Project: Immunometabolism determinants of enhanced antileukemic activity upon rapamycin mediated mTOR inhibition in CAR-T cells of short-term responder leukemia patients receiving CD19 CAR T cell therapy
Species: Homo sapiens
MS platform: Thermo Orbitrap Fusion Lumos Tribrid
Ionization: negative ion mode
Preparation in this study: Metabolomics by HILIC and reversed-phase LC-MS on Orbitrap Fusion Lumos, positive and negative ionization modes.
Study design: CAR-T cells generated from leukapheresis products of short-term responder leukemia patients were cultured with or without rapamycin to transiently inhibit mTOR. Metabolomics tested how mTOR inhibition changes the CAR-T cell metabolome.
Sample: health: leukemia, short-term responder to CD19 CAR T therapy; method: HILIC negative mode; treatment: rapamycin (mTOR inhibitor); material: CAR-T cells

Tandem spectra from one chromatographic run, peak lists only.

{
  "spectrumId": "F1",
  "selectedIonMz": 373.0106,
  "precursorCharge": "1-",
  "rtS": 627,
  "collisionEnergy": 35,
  "x": [59.0136, 127.0009, 141.0166, 209.0039],
  "height": [65.97, 100.00, 72.31, 3.65]
}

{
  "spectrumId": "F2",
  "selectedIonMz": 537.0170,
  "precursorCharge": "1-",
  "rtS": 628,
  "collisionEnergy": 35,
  "x": [127.0011, 141.0168, 142.0201, 209.0040, 223.0198, 291.0071, 305.0228, 373.0098],
  "height": [77.59, 100.00, 2.46, 13.39, 11.94, 19.30, 9.45, 2.51]
}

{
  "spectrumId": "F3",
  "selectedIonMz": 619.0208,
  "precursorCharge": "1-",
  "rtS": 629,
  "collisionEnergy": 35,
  "x": [127.0010, 141.0167, 209.0039, 223.0196, 291.0069, 305.0226, 373.0095, 387.0251],
  "height": [64.45, 100.00, 10.85, 11.32, 23.32, 15.76, 8.29, 3.98]
}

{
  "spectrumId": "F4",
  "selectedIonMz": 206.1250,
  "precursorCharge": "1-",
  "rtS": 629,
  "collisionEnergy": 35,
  "x": [41.9982, 59.0136, 124.1215],
  "height": [5.55, 8.17, 100.00]
}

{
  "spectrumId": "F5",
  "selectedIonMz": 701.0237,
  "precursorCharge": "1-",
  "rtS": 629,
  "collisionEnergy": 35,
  "x": [127.0011, 141.0167, 209.0039, 223.0197, 291.0070, 305.0227, 373.0096, 387.0251, 455.0132],
  "height": [53.42, 100.00, 10.49, 13.32, 22.01, 19.63, 17.04, 10.85, 2.64]
}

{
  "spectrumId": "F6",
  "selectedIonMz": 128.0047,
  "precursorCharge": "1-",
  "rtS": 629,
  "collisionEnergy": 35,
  "x": [44.9979, 45.9931, 46.0012, 59.0136, 60.0169],
  "height": [72.12, 100.00, 33.18, 26.64, 35.23]
}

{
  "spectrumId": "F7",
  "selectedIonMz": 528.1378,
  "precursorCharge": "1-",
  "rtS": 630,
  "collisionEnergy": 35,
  "x": [71.0439, 116.9721, 118.9692, 141.0166, 185.7920, 198.9757, 200.9725, 217.9664, 282.9752],
  "height": [7.65, 72.36, 100.00, 53.12, 9.06, 14.54, 14.66, 8.68, 22.31]
}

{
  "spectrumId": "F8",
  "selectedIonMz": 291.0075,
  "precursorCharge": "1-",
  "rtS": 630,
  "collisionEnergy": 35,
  "x": [59.0136, 60.0169, 61.9567, 63.9326, 83.8650, 125.9345, 127.0009, 128.0043, 141.0166, 142.0199],
  "height": [100.00, 38.26, 2.04, 2.03, 2.16, 2.06, 61.43, 40.41, 20.75, 24.34]
}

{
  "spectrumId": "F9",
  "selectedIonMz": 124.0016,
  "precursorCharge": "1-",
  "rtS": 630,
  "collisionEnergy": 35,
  "x": [41.9982, 59.0136],
  "height": [100.00, 2.69]
}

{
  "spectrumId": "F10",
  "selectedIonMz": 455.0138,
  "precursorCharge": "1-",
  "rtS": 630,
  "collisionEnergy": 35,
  "x": [59.0136, 60.0169, 127.0009, 128.0043, 129.0053, 141.0166, 142.0199, 143.0209, 209.0039, 210.0073, 223.0196, 224.0231, 291.0069, 292.0109],
  "height": [57.13, 10.82, 100.00, 35.69, 4.57, 95.12, 45.58, 2.96, 8.34, 7.69, 5.48, 3.52, 2.29, 4.88]
}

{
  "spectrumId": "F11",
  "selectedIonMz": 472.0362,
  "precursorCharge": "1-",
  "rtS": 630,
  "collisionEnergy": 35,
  "x": [59.0136, 60.0169, 61.0178, 61.9881, 141.0166, 142.0199, 143.0209, 143.9910, 144.0242, 188.0762, 191.0994, 223.0197, 224.0229, 225.0241, 226.0273, 308.0309],
  "height": [57.86, 12.57, 15.00, 5.56, 100.00, 53.08, 49.34, 6.93, 21.28, 2.07, 2.05, 7.98, 6.12, 6.24, 6.00, 2.98]
}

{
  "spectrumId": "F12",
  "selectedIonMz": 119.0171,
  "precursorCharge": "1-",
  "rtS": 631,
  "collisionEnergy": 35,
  "x": [59.0136],
  "height": [100.00]
}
